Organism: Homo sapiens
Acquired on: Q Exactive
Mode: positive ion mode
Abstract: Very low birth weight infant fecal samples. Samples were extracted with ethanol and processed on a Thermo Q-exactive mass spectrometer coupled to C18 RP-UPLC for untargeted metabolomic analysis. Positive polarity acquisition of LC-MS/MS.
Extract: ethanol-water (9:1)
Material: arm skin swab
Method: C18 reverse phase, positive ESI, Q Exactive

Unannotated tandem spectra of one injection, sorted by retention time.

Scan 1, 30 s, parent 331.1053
msms = [
    (105.0336, 7),
    (123.0441, 3),
    (149.0599, 100),
    (151.0387, 3),
    (173.0124, 11),
    (181.0496, 2),
    (191.0230, 7),
    (243.0544, 4),
    (331.1017, 15)
]

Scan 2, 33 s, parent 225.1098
msms = [
    (70.0655, 4),
    (71.0495, 2),
    (83.0493, 2),
    (85.0285, 2),
    (87.0442, 4),
    (93.0698, 2),
    (95.0494, 4),
    (99.0440, 5),
    (103.0390, 3),
    (109.0648, 3),
    (121.0647, 2),
    (132.0808, 2),
    (137.0597, 3),
    (155.9749, 3),
    (165.0551, 3),
    (167.0704, 3),
    (171.1015, 3),
    (178.0865, 6),
    (179.0701, 2),
    (181.0493, 3),
    (191.0918, 3),
    (193.0491, 2),
    (200.9727, 3),
    (207.0647, 3),
    (207.0997, 5),
    (207.1385, 3),
    (208.1333, 2),
    (225.1098, 100)
]

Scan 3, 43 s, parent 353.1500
msms = [
    (173.0492, 2),
    (189.0435, 8),
    (191.0592, 31),
    (209.0695, 7),
    (219.0543, 100),
    (220.0580, 9),
    (237.0648, 11),
    (307.1422, 16)
]

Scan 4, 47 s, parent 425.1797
msms = [
    (54.0002, 4),
    (65.0103, 4),
    (66.9354, 4),
    (95.9832, 4),
    (209.0785, 32),
    (239.0897, 40),
    (302.1655, 4),
    (327.9229, 5),
    (425.1783, 100)
]

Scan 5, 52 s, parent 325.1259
msms = [
    (57.9256, 2),
    (70.0656, 3),
    (85.0286, 2),
    (87.0443, 3),
    (94.1155, 2),
    (99.0441, 3),
    (102.0910, 3),
    (123.0436, 3),
    (189.0433, 3),
    (211.0253, 5),
    (325.1250, 100)
]

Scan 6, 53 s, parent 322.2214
msms = [
    (69.0702, 41),
    (70.0654, 100),
    (81.0703, 78),
    (93.0701, 57),
    (95.0491, 71),
    (99.0438, 75),
    (123.0804, 46),
    (125.0598, 57),
    (125.0963, 93),
    (139.0395, 59),
    (149.0958, 52),
    (168.2017, 52),
    (191.0295, 61),
    (205.1212, 59),
    (214.9061, 49),
    (223.1329, 60),
    (259.0491, 59),
    (305.1749, 71)
]

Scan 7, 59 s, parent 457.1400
msms = [
    (140.0682, 24),
    (183.0993, 2),
    (199.0643, 58),
    (217.0750, 68),
    (218.0782, 6),
    (225.1094, 4),
    (227.0591, 22),
    (235.0865, 6),
    (239.0233, 3),
    (245.0696, 100),
    (246.0737, 12),
    (257.0338, 13),
    (263.0801, 11),
    (297.0349, 10),
    (297.1296, 4),
    (315.0433, 2),
    (363.1127, 14),
    (381.1221, 32),
    (382.1244, 7)
]

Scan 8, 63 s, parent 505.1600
msms = [
    (78.0184, 11),
    (84.0412, 10),
    (125.0963, 21),
    (140.0683, 84),
    (143.1065, 14),
    (175.0362, 100),
    (182.8220, 14),
    (185.0135, 16),
    (193.8781, 15),
    (198.0791, 13),
    (203.0215, 13),
    (215.0352, 16),
    (327.1171, 16),
    (339.1224, 19),
    (345.1215, 62),
    (346.1298, 14),
    (361.1602, 12),
    (485.1850, 14)
]

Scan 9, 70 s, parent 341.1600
msms = [
    (69.0340, 2),
    (85.0647, 2),
    (112.0504, 4),
    (114.0914, 27),
    (137.0602, 4),
    (143.0144, 3),
    (164.9395, 2),
    (175.1121, 3),
    (181.0835, 57),
    (182.0873, 29),
    (183.1000, 26),
    (193.1234, 3),
    (210.1236, 4),
    (211.1309, 3),
    (323.1461, 6),
    (324.1474, 3),
    (341.1575, 100)
]

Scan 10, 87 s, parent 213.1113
msms = [
    (79.0544, 6),
    (93.0700, 18),
    (95.0493, 7),
    (95.0856, 7),
    (99.0441, 6),
    (105.0700, 8),
    (107.0856, 42),
    (109.0649, 16),
    (121.1013, 13),
    (123.0804, 14),
    (125.0597, 6),
    (125.0960, 8),
    (131.0855, 17),
    (133.1011, 9),
    (135.0805, 24),
    (141.0549, 11),
    (149.0963, 33),
    (151.0755, 46),
    (153.0911, 40),
    (167.0340, 16),
    (167.1066, 8),
    (169.0860, 94),
    (170.0894, 10),
    (177.0912, 32),
    (195.0654, 10),
    (195.1016, 82),
    (196.1053, 11),
    (213.1100, 100)
]

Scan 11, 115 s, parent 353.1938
msms = [
    (70.0653, 1),
    (81.0700, 1),
    (85.0648, 1),
    (95.0492, 1),
    (97.0647, 1),
    (99.0441, 1),
    (109.0648, 1),
    (112.0867, 1),
    (123.0437, 1),
    (123.0802, 1),
    (125.0597, 1),
    (131.0491, 1),
    (163.0750, 1),
    (167.0697, 1),
    (181.0487, 1),
    (209.1171, 1),
    (283.1534, 1),
    (335.1458, 1),
    (335.1834, 2),
    (353.1938, 100)
]

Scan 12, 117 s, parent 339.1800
msms = [
    (69.0339, 2),
    (70.0653, 2),
    (81.0702, 2),
    (85.0649, 2),
    (87.0441, 2),
    (93.0700, 2),
    (95.0492, 3),
    (95.0855, 2),
    (99.0442, 4),
    (107.0857, 2),
    (109.0648, 4),
    (121.0647, 2),
    (121.1010, 4),
    (123.0805, 3),
    (125.0960, 2),
    (127.0752, 2),
    (135.0806, 2),
    (141.0909, 2),
    (149.0962, 3),
    (151.0755, 2),
    (165.0901, 2),
    (167.1067, 4),
    (184.0733, 2),
    (185.1169, 2),
    (305.1592, 5),
    (321.1304, 3),
    (321.1682, 4),
    (339.1781, 100)
]

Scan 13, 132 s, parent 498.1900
msms = [
    (81.0337, 5),
    (85.0285, 3),
    (93.0699, 2),
    (97.0284, 4),
    (109.0284, 4),
    (121.0649, 5),
    (125.0598, 4),
    (127.0390, 3),
    (137.0598, 10),
    (139.0750, 4),
    (149.0595, 4),
    (151.0390, 100),
    (152.0424, 9),
    (169.0497, 18),
    (177.0547, 7),
    (181.0495, 61),
    (182.0530, 6),
    (199.0601, 5),
    (271.0964, 3),
    (295.0808, 10),
    (299.0905, 3),
    (313.0908, 7),
    (325.0899, 3),
    (343.1024, 4),
    (447.3457, 2)
]

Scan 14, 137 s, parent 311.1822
msms = [
    (71.0494, 20),
    (81.0701, 13),
    (93.0699, 18),
    (95.0491, 19),
    (95.0855, 20),
    (97.0648, 13),
    (99.0440, 32),
    (107.0855, 21),
    (109.0648, 22),
    (109.1012, 14),
    (119.0855, 14),
    (121.0284, 25),
    (121.1011, 14),
    (123.0804, 24),
    (125.0597, 27),
    (125.0961, 20),
    (127.0753, 16),
    (127.1117, 12),
    (135.0804, 15),
    (137.0961, 12),
    (149.0961, 13),
    (151.0753, 12),
    (153.0908, 20),
    (165.0909, 14),
    (209.1173, 19),
    (275.1638, 18),
    (293.1738, 21),
    (311.1819, 100)
]

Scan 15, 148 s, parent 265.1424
msms = [
    (69.0338, 6),
    (71.0494, 6),
    (81.0701, 9),
    (93.0699, 9),
    (95.0491, 7),
    (95.0856, 8),
    (99.0440, 8),
    (105.0334, 8),
    (107.0855, 6),
    (109.0648, 9),
    (109.1011, 6),
    (119.0856, 7),
    (121.0647, 6),
    (121.1011, 6),
    (123.0803, 7),
    (127.0752, 6),
    (133.1011, 6),
    (135.0805, 8),
    (137.0960, 11),
    (145.1011, 7),
    (149.0963, 7),
    (159.1167, 7),
    (161.0961, 7),
    (163.1118, 5),
    (187.1116, 6),
    (205.1225, 8),
    (247.1328, 16),
    (265.1410, 100)
]

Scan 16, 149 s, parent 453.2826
msms = [
    (59.0496, 56),
    (73.0286, 42),
    (81.0701, 42),
    (87.0441, 59),
    (89.0597, 100),
    (93.0701, 46),
    (95.0492, 53),
    (95.0857, 43),
    (97.0648, 35),
    (99.0440, 57),
    (99.0806, 34),
    (103.0754, 37),
    (107.0856, 49),
    (109.0649, 51),
    (109.1013, 37),
    (111.0804, 49),
    (123.0801, 60),
    (125.0962, 66),
    (133.0856, 55),
    (137.0597, 36),
    (149.0594, 54),
    (149.0961, 42),
    (151.0747, 41),
    (165.0908, 37),
    (167.0701, 57),
    (181.0498, 59),
    (233.0785, 37),
    (243.0992, 37)
]

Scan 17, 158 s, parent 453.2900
msms = [
    (81.0700, 5),
    (83.0857, 6),
    (93.0698, 5),
    (95.0492, 5),
    (95.0856, 9),
    (99.0440, 5),
    (107.0854, 6),
    (109.0649, 6),
    (109.1010, 5),
    (111.0804, 6),
    (123.0804, 6),
    (125.0961, 11),
    (127.0753, 5),
    (135.0804, 5),
    (137.0596, 4),
    (141.0908, 5),
    (149.0962, 4),
    (151.0752, 4),
    (153.0910, 4),
    (175.0966, 4),
    (189.1121, 6),
    (213.1118, 9),
    (227.1277, 8),
    (245.1377, 10),
    (399.2007, 4),
    (417.2118, 8),
    (435.2783, 7),
    (453.2878, 100)
]

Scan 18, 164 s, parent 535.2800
msms = [
    (71.0495, 10),
    (81.0702, 12),
    (83.0494, 14),
    (89.0597, 14),
    (93.0701, 13),
    (95.0493, 11),
    (95.0855, 11),
    (97.0649, 14),
    (99.0440, 13),
    (107.0855, 18),
    (109.0650, 17),
    (109.1012, 9),
    (121.1010, 13),
    (123.0807, 17),
    (125.0962, 23),
    (127.0756, 10),
    (133.1012, 12),
    (135.0809, 10),
    (137.0596, 19),
    (139.0755, 10),
    (141.0914, 13),
    (149.0961, 14),
    (151.0755, 10),
    (153.0909, 14),
    (163.1124, 10),
    (181.0497, 10),
    (227.1273, 16),
    (535.2804, 100)
]

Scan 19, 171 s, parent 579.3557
msms = [
    (59.0498, 5),
    (81.0702, 6),
    (89.0600, 6),
    (93.0700, 7),
    (95.0493, 7),
    (95.0859, 6),
    (97.0648, 8),
    (97.1015, 5),
    (99.0441, 7),
    (107.0855, 8),
    (109.0649, 7),
    (109.1011, 7),
    (111.0809, 6),
    (123.0804, 7),
    (125.0961, 13),
    (133.1017, 5),
    (141.0919, 6),
    (143.1076, 6),
    (149.0968, 5),
    (151.0759, 6),
    (153.0915, 6),
    (163.1126, 6),
    (167.0710, 5),
    (227.1268, 8),
    (379.2129, 5),
    (463.2693, 6),
    (521.3129, 5),
    (579.3534, 100)
]

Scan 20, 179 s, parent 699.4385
msms = [
    (229.0747, 9),
    (241.1112, 2),
    (247.0852, 3),
    (251.0949, 3),
    (269.1057, 14),
    (287.1161, 3),
    (333.1732, 7),
    (351.1843, 11),
    (352.1859, 2),
    (369.1947, 100),
    (370.1982, 15),
    (387.2054, 28),
    (388.2088, 5),
    (410.2219, 3),
    (699.4327, 3)
]

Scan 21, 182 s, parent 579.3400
msms = [
    (59.0497, 45),
    (81.0701, 52),
    (83.0494, 36),
    (83.0857, 36),
    (93.0699, 34),
    (95.0492, 38),
    (95.0858, 39),
    (97.0647, 42),
    (97.1013, 35),
    (107.0855, 64),
    (109.0649, 34),
    (111.0805, 34),
    (123.0802, 43),
    (125.0962, 94),
    (133.1012, 35),
    (143.0853, 37),
    (149.0965, 32),
    (157.1010, 36),
    (189.1123, 50),
    (191.1060, 34),
    (203.1077, 42),
    (213.1116, 40),
    (227.1275, 100),
    (245.1371, 44),
    (379.2101, 34),
    (437.2517, 50),
    (463.2690, 71),
    (521.3079, 38)
]

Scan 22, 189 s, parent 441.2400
msms = [
    (71.0494, 21),
    (81.0700, 25),
    (93.0699, 25),
    (95.0492, 29),
    (95.0855, 37),
    (97.0649, 21),
    (99.0441, 40),
    (101.0598, 37),
    (107.0855, 36),
    (109.0649, 24),
    (109.1012, 25),
    (111.0804, 22),
    (119.0856, 22),
    (121.1011, 21),
    (123.0804, 25),
    (125.0962, 45),
    (127.0753, 24),
    (127.1117, 31),
    (133.1011, 23),
    (135.0804, 23),
    (149.0962, 21),
    (151.0754, 22),
    (153.0911, 26),
    (155.1067, 28),
    (163.1120, 20),
    (167.1066, 23),
    (352.1305, 20),
    (441.2453, 100)
]

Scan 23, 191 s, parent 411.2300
msms = [
    (71.0495, 14),
    (81.0700, 13),
    (83.0493, 11),
    (85.0649, 22),
    (93.0699, 16),
    (95.0492, 11),
    (95.0855, 17),
    (97.1012, 11),
    (99.0441, 26),
    (107.0855, 24),
    (109.0649, 16),
    (109.1012, 17),
    (121.1012, 20),
    (123.0804, 19),
    (125.0960, 28),
    (127.0754, 13),
    (127.1117, 25),
    (133.1011, 13),
    (135.0805, 12),
    (137.0962, 12),
    (149.0962, 16),
    (153.0910, 12),
    (155.1067, 18),
    (167.1068, 23),
    (205.1224, 13),
    (227.1275, 11),
    (240.1594, 17),
    (411.2347, 100)
]

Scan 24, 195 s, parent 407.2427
msms = [
    (67.0546, 5),
    (71.0493, 4),
    (71.0858, 5),
    (81.0701, 6),
    (93.0699, 5),
    (95.0492, 4),
    (95.0856, 9),
    (97.0648, 4),
    (99.0440, 5),
    (99.0804, 6),
    (107.0854, 7),
    (109.0649, 6),
    (109.1012, 10),
    (111.0806, 4),
    (121.1012, 5),
    (123.0804, 6),
    (125.0961, 9),
    (127.1115, 4),
    (135.0804, 5),
    (137.0960, 4),
    (149.0960, 5),
    (153.0911, 4),
    (155.1067, 5),
    (165.0911, 4),
    (173.1176, 8),
    (371.2485, 4),
    (373.2224, 5),
    (407.2422, 100)
]

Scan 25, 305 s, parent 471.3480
msms = [
    (57.0705, 19),
    (69.0702, 34),
    (71.0857, 18),
    (81.0701, 45),
    (83.0857, 25),
    (93.0699, 17),
    (95.0855, 58),
    (97.0648, 38),
    (97.1013, 34),
    (107.0854, 21),
    (109.1012, 38),
    (119.0855, 19),
    (121.1011, 41),
    (123.1169, 24),
    (125.0598, 33),
    (125.0961, 21),
    (135.1166, 30),
    (137.1325, 17),
    (147.1169, 47),
    (161.1324, 94),
    (189.1122, 27),
    (189.1636, 18),
    (191.1794, 80),
    (203.1800, 23),
    (411.3262, 61),
    (412.3282, 19),
    (453.3372, 17),
    (471.3411, 100)
]

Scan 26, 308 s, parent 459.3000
msms = [
    (57.0704, 6),
    (81.0336, 5),
    (81.0700, 2),
    (109.0284, 4),
    (127.0390, 41),
    (128.0423, 2),
    (153.0182, 11),
    (171.0289, 10),
    (199.0237, 100),
    (200.0270, 8),
    (217.0344, 25),
    (218.0379, 2),
    (273.0966, 8),
    (329.1593, 2),
    (422.3492, 3),
    (447.3465, 3)
]

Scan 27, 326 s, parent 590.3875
msms = [
    (57.0704, 4),
    (71.0858, 2),
    (81.0701, 3),
    (89.0598, 3),
    (95.0491, 2),
    (139.0391, 3),
    (165.0181, 10),
    (167.0337, 5),
    (183.0288, 9),
    (190.9974, 2),
    (209.0080, 11),
    (210.0112, 5),
    (211.0248, 9),
    (237.0031, 5),
    (238.0064, 2),
    (239.0191, 6),
    (255.0137, 7),
    (256.0167, 4),
    (257.0291, 100),
    (258.0320, 9),
    (313.0913, 12),
    (369.1534, 3),
    (411.3618, 7),
    (447.3462, 2)
]

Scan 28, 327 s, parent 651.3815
msms = [
    (57.0703, 4),
    (59.0496, 5),
    (71.0858, 3),
    (81.0699, 2),
    (85.1013, 2),
    (87.0442, 4),
    (89.0597, 6),
    (95.0854, 3),
    (133.0863, 4),
    (160.9996, 7),
    (188.9951, 7),
    (204.9897, 11),
    (207.0053, 43),
    (208.0089, 3),
    (232.9845, 31),
    (250.9951, 14),
    (260.9787, 4),
    (263.0684, 4),
    (278.9896, 100),
    (279.9935, 6),
    (297.0009, 5),
    (309.2780, 3),
    (335.0521, 23),
    (336.0569, 2),
    (353.0635, 9),
    (409.1252, 14),
    (447.3474, 3),
    (465.1891, 6)
]

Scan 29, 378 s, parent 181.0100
msms = [
    (57.9353, 4),
    (98.9613, 11),
    (114.9564, 3),
    (116.9719, 100),
    (117.9809, 4),
    (125.9723, 5),
    (139.0979, 3),
    (139.9879, 87),
    (140.0818, 4),
    (140.9958, 18),
    (141.0657, 3),
    (148.9621, 3),
    (164.0818, 8)
]

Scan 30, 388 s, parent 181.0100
msms = [
    (57.9353, 4),
    (98.9612, 9),
    (114.9562, 2),
    (116.9719, 100),
    (117.9796, 4),
    (125.9722, 5),
    (138.1023, 4),
    (139.0865, 2),
    (139.0978, 4),
    (139.9878, 91),
    (140.0815, 5),
    (140.9958, 18),
    (141.0660, 4),
    (148.9624, 3),
    (164.0819, 6)
]

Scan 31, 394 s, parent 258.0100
msms = [
    (87.9770, 100),
    (90.9768, 6),
    (104.0083, 69),
    (105.0036, 11),
    (147.0144, 15),
    (148.0092, 6),
    (155.9641, 5),
    (190.0199, 23),
    (191.0151, 2),
    (241.0945, 2)
]

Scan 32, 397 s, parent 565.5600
msms = [
    (64.9778, 10),
    (69.9337, 5),
    (90.9766, 50),
    (158.9639, 43),
    (162.9977, 11),
    (202.8235, 6),
    (204.0685, 6),
    (218.8501, 7),
    (226.9516, 53),
    (247.7498, 7),
    (281.2959, 27),
    (282.2777, 100),
    (283.2803, 12),
    (299.3044, 30),
    (309.3259, 33),
    (310.3088, 95),
    (311.3134, 26),
    (327.3358, 26),
    (556.7098, 8)
]

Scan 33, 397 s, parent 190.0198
msms = [
    (62.9821, 7),
    (73.0286, 4),
    (84.0445, 7),
    (87.9770, 68),
    (104.0083, 100),
    (105.0036, 27),
    (105.0108, 4),
    (107.0604, 18),
    (107.9662, 3),
    (108.0548, 3),
    (118.0854, 2),
    (118.9491, 6),
    (119.9562, 3),
    (120.9647, 6),
    (121.9730, 9),
    (123.9723, 4),
    (125.0710, 16),
    (130.0240, 3),
    (136.9588, 3),
    (147.0132, 2),
    (148.0869, 15),
    (149.0699, 4),
    (149.0812, 9),
    (150.0647, 3),
    (150.1019, 2),
    (165.9617, 3),
    (172.0868, 11),
    (173.0813, 6)
]

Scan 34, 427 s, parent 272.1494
msms = [
    (64.9778, 2),
    (74.8905, 1),
    (87.9767, 1),
    (90.9765, 4),
    (95.9200, 1),
    (118.9714, 1),
    (124.0869, 5),
    (135.0026, 12),
    (148.0866, 4),
    (149.0712, 4),
    (162.0502, 1),
    (162.9976, 9),
    (184.8887, 1),
    (189.1135, 1),
    (197.8708, 1),
    (213.1144, 1),
    (230.1403, 44),
    (231.1237, 23),
    (231.1432, 5),
    (232.0691, 14),
    (232.1265, 2),
    (265.2994, 1),
    (272.1500, 100)
]

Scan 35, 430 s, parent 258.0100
msms = [
    (80.9480, 15),
    (87.9770, 100),
    (90.9767, 11),
    (104.0083, 73),
    (105.0037, 10),
    (120.9872, 4),
    (122.9827, 3),
    (147.0142, 17),
    (148.0092, 7),
    (155.9643, 3),
    (190.0199, 24)
]

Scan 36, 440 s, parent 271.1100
msms = [
    (90.9766, 12),
    (124.0868, 12),
    (133.9820, 2),
    (135.0029, 43),
    (148.0868, 4),
    (149.0707, 4),
    (162.9979, 25),
    (184.8883, 7),
    (225.1104, 3),
    (230.0908, 7),
    (230.1401, 100),
    (231.1238, 41)
]

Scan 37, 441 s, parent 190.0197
msms = [
    (62.9821, 7),
    (66.0342, 4),
    (73.0288, 4),
    (84.0444, 6),
    (87.9770, 73),
    (104.0083, 100),
    (105.0036, 29),
    (106.9045, 4),
    (107.0603, 18),
    (107.9668, 3),
    (108.0555, 3),
    (108.9041, 7),
    (120.9647, 2),
    (121.9658, 2),
    (121.9730, 3),
    (125.0710, 14),
    (147.0142, 4),
    (147.9308, 3),
    (148.0868, 15),
    (149.0699, 7),
    (149.0821, 8),
    (149.1076, 4),
    (149.9310, 5),
    (150.0546, 3),
    (150.1024, 3),
    (151.1102, 3),
    (172.0867, 11),
    (173.0819, 8)
]

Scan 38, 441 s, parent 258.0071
msms = [
    (80.9482, 11),
    (87.9771, 100),
    (90.9766, 6),
    (104.0083, 71),
    (105.0035, 14),
    (105.0110, 3),
    (120.9873, 4),
    (147.0141, 17),
    (148.0094, 5),
    (155.9644, 2),
    (190.0200, 26)
]

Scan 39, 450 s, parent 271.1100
msms = [
    (64.9777, 3),
    (90.9767, 11),
    (124.0870, 7),
    (135.0028, 46),
    (136.0057, 2),
    (148.0867, 7),
    (149.0705, 8),
    (162.9978, 33),
    (184.8887, 7),
    (189.1142, 4),
    (225.1111, 4),
    (230.1400, 100),
    (231.1244, 52),
    (254.2465, 3)
]

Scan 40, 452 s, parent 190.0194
msms = [
    (62.9822, 5),
    (73.0287, 4),
    (84.0446, 6),
    (87.9771, 70),
    (104.0083, 100),
    (105.0036, 27),
    (106.9046, 5),
    (107.0604, 14),
    (108.0561, 3),
    (108.9041, 7),
    (120.9653, 3),
    (121.9734, 4),
    (123.9725, 2),
    (125.0709, 14),
    (147.0144, 3),
    (147.9314, 3),
    (148.0868, 13),
    (149.0706, 6),
    (149.0827, 7),
    (149.1073, 5),
    (149.9308, 5),
    (150.0658, 3),
    (150.1027, 3),
    (172.0870, 12),
    (173.0816, 5),
    (173.1076, 2)
]

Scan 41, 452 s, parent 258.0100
msms = [
    (80.9480, 8),
    (87.9771, 100),
    (90.9767, 8),
    (104.0083, 72),
    (105.0037, 13),
    (120.9873, 7),
    (147.0141, 16),
    (148.0092, 5),
    (155.9642, 4),
    (190.0202, 19)
]

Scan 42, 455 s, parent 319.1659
msms = [
    (64.9777, 3),
    (82.9449, 7),
    (89.0234, 2),
    (90.9769, 3),
    (182.8958, 2),
    (184.8892, 20),
    (252.8770, 2),
    (311.1145, 2),
    (319.1663, 100)
]

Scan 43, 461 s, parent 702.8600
msms = [
    (90.9767, 54),
    (158.9642, 61),
    (226.9516, 100),
    (227.9552, 4),
    (294.9383, 4),
    (362.9267, 11),
    (430.9142, 2)
]

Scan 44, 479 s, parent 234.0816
msms = [
    (57.0704, 12),
    (84.9599, 52),
    (88.0214, 13),
    (95.0855, 4),
    (102.9705, 5),
    (112.9669, 4),
    (113.9637, 39),
    (131.9743, 18),
    (139.0747, 5),
    (158.9277, 13),
    (170.9139, 15),
    (170.9581, 3),
    (173.0809, 5),
    (175.0759, 4),
    (176.9384, 8),
    (179.1070, 17),
    (186.9226, 6),
    (188.9240, 25),
    (192.9400, 6),
    (193.9300, 100),
    (204.9331, 8),
    (210.9509, 59),
    (211.9418, 67),
    (217.1069, 7),
    (221.9646, 4),
    (222.9440, 6),
    (228.9621, 20),
    (234.0817, 43)
]
